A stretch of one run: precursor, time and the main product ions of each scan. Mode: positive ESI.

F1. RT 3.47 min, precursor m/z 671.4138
120.0505	6
217.1138	10
229.1359	6
245.1107	13
279.1560	8
342.1695	6
360.1818	9
376.2149	22
473.2706	100
474.2743	32

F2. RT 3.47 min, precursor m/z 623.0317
229.1368	22
331.9429	13
393.9628	23
413.9703	14
455.9827	20
475.9898	22
477.9852	38
540.0037	100
558.0151	34
623.0315	95

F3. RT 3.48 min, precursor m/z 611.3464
116.0396	15
169.1097	11
197.1081	19
201.1029	12
245.0968	100
246.0992	16
296.1834	23
342.1709	12
455.2597	14
583.3250	22

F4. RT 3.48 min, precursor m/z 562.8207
70.0269	58
171.1256	97
199.0866	55
199.1212	47
227.0856	72
229.1001	46
229.1353	57
230.0970	88
344.1725	100
455.2586	58

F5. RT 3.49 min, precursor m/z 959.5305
142.0958	26
229.1370	30
305.1739	19
333.1703	40
383.2208	100
384.2235	23
577.3014	22
627.3505	48
628.3520	18
959.5306	12

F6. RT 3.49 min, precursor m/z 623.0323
331.9437	12
393.9628	24
413.9695	14
415.9662	12
455.9823	21
475.9893	24
477.9852	41
540.0035	100
558.0149	33
623.0323	91

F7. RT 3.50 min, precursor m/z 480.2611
70.0268	20
120.0508	22
142.0959	100
155.0557	13
217.1147	42
229.1369	74
245.1120	38
305.1744	20
333.1696	37
399.1960	21

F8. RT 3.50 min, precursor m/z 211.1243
70.0269	37
86.0611	35
98.0265	56
114.0607	32
138.1004	85
154.0477	100
155.1292	17
166.0983	13
183.1269	41
211.1239	68

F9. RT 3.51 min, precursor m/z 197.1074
70.0260	34
72.0425	19
98.0268	66
124.0830	65
141.1122	23
153.0401	30
154.0484	100
155.0510	11
169.1083	52
197.1067	46

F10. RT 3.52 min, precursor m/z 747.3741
70.0263	8
86.0609	8
116.0391	8
233.1107	100
234.1129	14
261.1081	42
279.1208	8
372.1822	9
376.1782	23
469.2397	15

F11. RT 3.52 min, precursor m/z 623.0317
331.9424	12
393.9620	22
413.9707	14
415.9669	13
455.9822	18
475.9902	23
477.9853	37
540.0038	100
558.0141	34
623.0323	98

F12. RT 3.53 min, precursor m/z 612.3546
142.0955	43
171.1253	62
199.0880	33
199.1237	100
227.0848	45
245.1006	28
342.1710	25
344.1715	87
455.2594	36
583.3232	63

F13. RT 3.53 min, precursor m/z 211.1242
70.0269	47
86.0609	26
98.0263	63
114.0603	17
134.9964	9
138.1000	53
154.0480	79
155.1259	11
183.1253	26
211.1237	100

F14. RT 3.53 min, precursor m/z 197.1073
70.0263	38
72.0433	14
98.0269	43
100.0416	11
124.0830	30
141.1115	13
153.0401	10
154.0480	100
169.1086	23
197.1077	40

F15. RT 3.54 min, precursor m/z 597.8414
142.0956	60
199.0867	42
227.0844	63
229.1002	25
342.1712	60
344.1713	100
345.1747	21
455.2598	52
583.3226	86
584.3255	34

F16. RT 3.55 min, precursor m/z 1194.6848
342.1713	12
455.2598	23
583.3231	88
584.3261	28
851.5052	20
852.5105	10
926.5036	100
927.5065	50
928.5072	15
1194.6859	16

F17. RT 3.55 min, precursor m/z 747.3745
70.0264	18
169.1092	34
211.1236	15
229.1364	57
233.1111	100
261.1083	42
338.1242	27
376.1781	21
409.2028	20
437.1971	23

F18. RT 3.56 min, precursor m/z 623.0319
331.9432	12
393.9637	24
413.9707	13
415.9666	14
455.9823	19
475.9892	23
477.9850	39
540.0042	100
558.0153	34
623.0316	96

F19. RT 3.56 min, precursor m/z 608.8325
70.0274	7
142.0957	100
143.0993	13
229.1365	11
241.1745	29
269.1710	8
343.1823	7
344.1739	10
474.7400	22
475.2422	14

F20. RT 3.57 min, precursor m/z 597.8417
142.0956	59
199.0866	37
211.1241	50
227.0842	60
247.1034	71
275.0997	46
342.1712	59
344.1710	100
455.2606	51
583.3224	71

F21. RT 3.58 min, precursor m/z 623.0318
331.9429	11
393.9629	22
413.9703	14
415.9662	14
455.9828	20
475.9898	22
477.9844	38
540.0041	100
558.0151	33
623.0319	92

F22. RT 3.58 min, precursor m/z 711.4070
199.0874	23
227.0847	38
229.1363	23
298.1637	13
344.1709	100
345.1749	19
397.2368	18
455.2585	12
496.3116	20
583.3218	28

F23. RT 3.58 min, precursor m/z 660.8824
197.1074	27
199.0867	29
227.0843	48
229.1002	19
296.1831	40
342.1706	16
344.1710	100
345.1744	21
395.2583	20
583.3220	32

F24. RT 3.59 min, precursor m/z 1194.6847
342.1693	18
455.2596	31
583.3246	85
584.3243	40
851.5061	24
852.5092	15
926.5033	100
927.5049	51
928.5084	19
1194.6807	16

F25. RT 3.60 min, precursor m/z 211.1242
70.0268	78
86.0610	37
98.0275	62
114.0604	38
138.1002	100
153.0408	22
154.0480	80
166.0982	22
183.1269	39
211.1235	99

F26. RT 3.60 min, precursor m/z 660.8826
197.1075	39
199.0880	27
227.0851	67
229.1353	30
230.0954	28
245.0984	31
296.1843	48
344.1712	100
345.1742	30
583.3228	45

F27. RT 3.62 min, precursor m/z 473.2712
70.0260	30
116.0395	27
118.0344	28
136.0474	55
174.1049	66
215.0999	48
215.1174	40
231.1316	57
256.2225	100
381.2795	46

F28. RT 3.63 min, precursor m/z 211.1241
70.0268	49
86.0616	28
98.0270	47
114.0606	31
138.1001	81
154.0481	100
155.1277	34
166.0986	17
183.1273	33
211.1237	84

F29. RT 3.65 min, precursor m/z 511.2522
70.0266	4
130.0366	15
227.0995	100
228.1035	17
229.1086	2
229.1355	7
255.0966	80
256.1002	19
283.0934	19
284.0974	3

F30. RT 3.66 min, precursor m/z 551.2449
229.1363	14
251.1207	24
305.0779	24
323.0891	22
420.1465	56
438.1575	76
439.1608	23
533.2333	55
534.2374	20
551.2464	100

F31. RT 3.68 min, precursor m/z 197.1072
70.0261	48
98.0270	45
124.0826	64
137.0424	9
141.1115	12
153.0387	14
154.0479	100
155.0532	10
169.1098	37
197.1081	36

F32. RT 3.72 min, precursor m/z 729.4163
199.0873	25
200.1187	51
227.0827	34
228.1159	18
342.1696	19
344.1711	100
455.2594	21
583.3227	66
584.3257	26
638.3537	18

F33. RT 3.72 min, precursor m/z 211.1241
70.0264	73
86.0616	14
98.0263	70
114.0607	26
138.0996	59
154.0489	100
155.1277	21
167.0361	17
183.1264	34
211.1244	84

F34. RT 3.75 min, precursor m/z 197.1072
70.0259	63
98.0257	45
100.0410	19
124.0823	61
141.1111	20
153.0399	28
154.0470	100
169.1091	57
195.0923	14
197.1064	45

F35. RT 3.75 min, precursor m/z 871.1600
227.0840	21
229.1365	25
245.0966	21
344.1714	100
345.1734	19
473.2726	47
474.2752	20
583.3261	45
584.3241	16
653.3620	20

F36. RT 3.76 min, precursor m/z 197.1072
70.0262	52
72.0428	18
98.0262	41
100.0418	10
124.0824	49
141.1113	10
153.0397	37
154.0470	100
169.1098	30
197.1073	49

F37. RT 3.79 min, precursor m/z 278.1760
91.0194	40
105.0375	49
117.0393	57
155.0599	36
179.0622	32
191.0639	100
205.0802	54
218.0901	65
233.1145	80
278.1753	40

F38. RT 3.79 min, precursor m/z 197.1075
70.0270	49
72.0428	16
98.0263	56
124.0826	46
141.1112	20
153.0421	23
154.0483	100
169.1092	37
180.0775	10
197.1068	41

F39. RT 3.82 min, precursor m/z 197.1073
70.0258	29
98.0267	37
100.0424	14
124.0824	42
141.1111	20
153.0392	25
154.0474	100
169.1094	29
180.0782	10
197.1065	29

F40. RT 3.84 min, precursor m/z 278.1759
91.0194	49
105.0373	57
117.0392	67
155.0598	40
179.0621	37
191.0636	100
204.0727	36
205.0806	52
218.0896	67
233.1144	73

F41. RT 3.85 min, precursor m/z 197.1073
70.0271	29
72.0427	23
98.0263	33
100.0416	8
124.0816	32
153.0394	15
154.0472	100
155.0534	9
169.1091	27
197.1066	33

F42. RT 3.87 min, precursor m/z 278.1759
91.0196	51
105.0372	68
117.0389	61
155.0596	43
179.0622	42
191.0640	100
205.0803	56
218.0896	65
233.1138	73
278.1757	34

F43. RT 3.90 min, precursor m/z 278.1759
91.0207	43
105.0371	45
117.0397	63
155.0603	33
179.0616	29
191.0639	100
205.0799	45
218.0880	46
233.1143	53
278.1758	38

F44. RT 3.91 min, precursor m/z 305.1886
97.0401	3
103.0199	6
105.0376	64
106.0418	10
130.9716	5
136.0482	5
199.1027	3
201.1186	8
214.1264	3
305.1895	100

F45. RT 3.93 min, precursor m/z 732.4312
188.0488	16
205.0768	35
256.2115	100
257.2156	20
284.2078	58
285.2113	14
449.2093	33
622.0291	26
644.0089	20
732.4302	29

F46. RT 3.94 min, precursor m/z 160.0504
83.9789	14
92.9878	17
98.9847	10
115.0229	9
117.0263	18
130.0362	100
131.0414	9
132.0526	18
143.0450	23
160.0509	24

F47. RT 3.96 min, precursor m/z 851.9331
120.0502	19
129.0725	32
228.1164	20
280.1153	40
344.0818	26
362.0922	43
481.1678	18
509.1673	49
644.0112	35
851.9313	100

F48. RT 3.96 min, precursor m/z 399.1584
130.9719	6
167.0348	16
185.0494	29
195.0337	8
213.0465	22
214.0476	4
248.1010	11
266.1130	100
267.1156	18
325.1285	5

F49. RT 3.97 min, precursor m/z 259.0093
82.9439	6
98.9411	13
112.9604	12
130.9733	91
148.9863	100
166.9537	6
166.9997	18
184.9663	9
186.9622	5
197.1057	6

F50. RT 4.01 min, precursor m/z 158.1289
74.9722	23
82.9443	17
83.9804	35
92.9860	100
111.9974	38
112.9624	15
130.0365	95
130.9727	15
132.0521	15
143.0443	24

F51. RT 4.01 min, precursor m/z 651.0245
150.9811	34
217.0994	15
288.9986	14
296.0900	21
324.0875	42
558.9763	100
559.9815	18
576.9845	89
648.3161	44
649.3168	26

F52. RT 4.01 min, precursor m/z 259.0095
82.9437	4
98.9426	9
100.9586	6
112.9605	13
130.9730	100
148.9861	61
166.9534	7
166.9991	17
184.9662	5
223.0279	5

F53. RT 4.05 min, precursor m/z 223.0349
112.9609	7
130.9726	7
178.9797	6
190.9793	59
191.9811	8
207.0111	71
208.0122	7
208.9910	100
209.9904	14
210.9890	13

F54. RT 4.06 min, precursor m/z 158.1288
82.9438	18
83.9789	23
92.9858	44
115.0234	15
117.0261	14
130.0356	100
130.9726	19
131.0425	13
132.0527	23
143.0448	25

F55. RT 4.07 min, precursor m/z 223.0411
130.9736	14
148.9878	7
164.9613	7
190.9803	62
191.9807	10
207.0126	100
208.0146	9
208.9920	95
209.9973	14
210.9877	11

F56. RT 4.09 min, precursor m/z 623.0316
331.9438	13
393.9632	24
413.9702	16
415.9657	13
455.9833	23
475.9878	24
477.9858	42
540.0042	100
558.0145	32
623.0317	85

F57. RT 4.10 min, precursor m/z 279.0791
117.0402	4
173.0283	8
191.0645	5
201.0258	100
202.0294	12
205.0768	4
218.0872	4
219.0372	54
220.0416	8
279.0786	81

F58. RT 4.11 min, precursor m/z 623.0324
331.9428	14
393.9629	24
413.9697	16
415.9657	15
455.9825	22
475.9888	26
477.9848	40
540.0043	100
558.0152	31
623.0312	87

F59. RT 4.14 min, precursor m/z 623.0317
331.9434	14
393.9629	27
413.9702	16
415.9647	15
455.9818	23
475.9887	26
477.9852	39
540.0040	100
558.0145	30
623.0314	84

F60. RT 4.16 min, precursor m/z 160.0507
82.9461	10
83.9802	13
92.9863	25
115.0235	16
117.0267	15
130.0360	100
130.9725	10
132.0525	23
143.0465	19
160.0505	28

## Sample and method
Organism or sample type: Staphylococcus sp.
Acquired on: impact HD
Preparation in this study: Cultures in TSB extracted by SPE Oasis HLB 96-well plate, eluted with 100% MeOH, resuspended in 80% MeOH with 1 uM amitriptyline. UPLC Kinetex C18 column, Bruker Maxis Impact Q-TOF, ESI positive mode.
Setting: human skin isolate
Medium: TSB
Extract: SPE HLB, 100% MeOH elution
Material: culture extract of skin isolate
Title: Human Skin Microbiome Isolates
